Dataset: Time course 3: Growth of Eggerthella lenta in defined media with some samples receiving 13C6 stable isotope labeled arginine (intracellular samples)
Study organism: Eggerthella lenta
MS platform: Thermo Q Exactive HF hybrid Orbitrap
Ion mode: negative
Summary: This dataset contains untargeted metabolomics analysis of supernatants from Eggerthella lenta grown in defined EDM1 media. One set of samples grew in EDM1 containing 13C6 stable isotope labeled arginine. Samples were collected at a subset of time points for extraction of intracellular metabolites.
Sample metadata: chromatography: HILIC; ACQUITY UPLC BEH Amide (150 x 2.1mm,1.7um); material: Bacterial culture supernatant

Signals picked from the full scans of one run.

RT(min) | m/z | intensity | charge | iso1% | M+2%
7.72 | 249.964 | 2.6e4 | - | - | -
7.72 | 598.854 | 2.4e4 | - | - | -
7.72 | 410.861 | 2.0e4 | - | - | -
7.72 | 398.887 | 1.9e4 | - | - | -
7.72 | 158.046 | 1.5e4 | - | - | -
7.72 | 666.842 | 1.3e4 | - | - | -
7.72 | 160.062 | 1.1e4 | - | - | -
7.72 | 392.896 | 1.1e4 | - | - | -
7.72 | 546.835 | 1.0e4 | - | - | -
7.72 | 510.881 | 8.2e3 | - | - | -
7.72 | 579.841 | 7.6e3 | - | - | -
7.72 | 466.875 | 7.4e3 | - | - | -
7.72 | 241.120 | 7.1e3 | - | - | -
7.72 | 100.040 | 6.8e3 | - | - | -
7.73 | 171.932 | 5.2e4 | - | - | -
7.73 | 462.879 | 4.8e4 | - | - | -
7.73 | 333.938 | 3.3e4 | - | - | -
7.73 | 98.907 | 2.4e4 | - | - | -
7.73 | 130.937 | 2.0e4 | - | - | -
7.73 | 117.056 | 1.8e4 | - | - | -
7.73 | 265.951 | 1.8e4 | - | - | -
7.73 | 174.930 | 1.7e4 | - | - | -
7.73 | 126.031 | 1.6e4 | - | - | -
7.73 | 384.862 | 1.4e4 | - | - | -
7.73 | 96.009 | 8.7e3 | - | - | -
7.73 | 136.040 | 8.2e3 | - | - | -
7.73 | 186.077 | 7.6e3 | - | - | -
7.73 | 192.933 | 7.4e3 | - | - | -
7.73 | 132.060 | 7.1e3 | - | - | -
7.73 | 125.036 | 6.9e3 | - | - | -
7.75 | 173.968 | 1.4e4 | - | - | -
7.75 | 386.861 | 7.1e3 | - | - | -
7.76 | 474.835 | 1.5e4 | - | - | -
7.76 | 542.822 | 8.5e3 | - | - | -
7.76 | 189.088 | 7.9e3 | - | - | -
7.77 | 472.834 | 2.8e4 | - | - | -
7.77 | 225.897 | 1.9e4 | - | - | -
7.77 | 201.958 | 1.6e4 | - | - | -
7.77 | 406.847 | 1.2e4 | - | - | -
7.77 | 404.847 | 1.1e4 | - | - | -
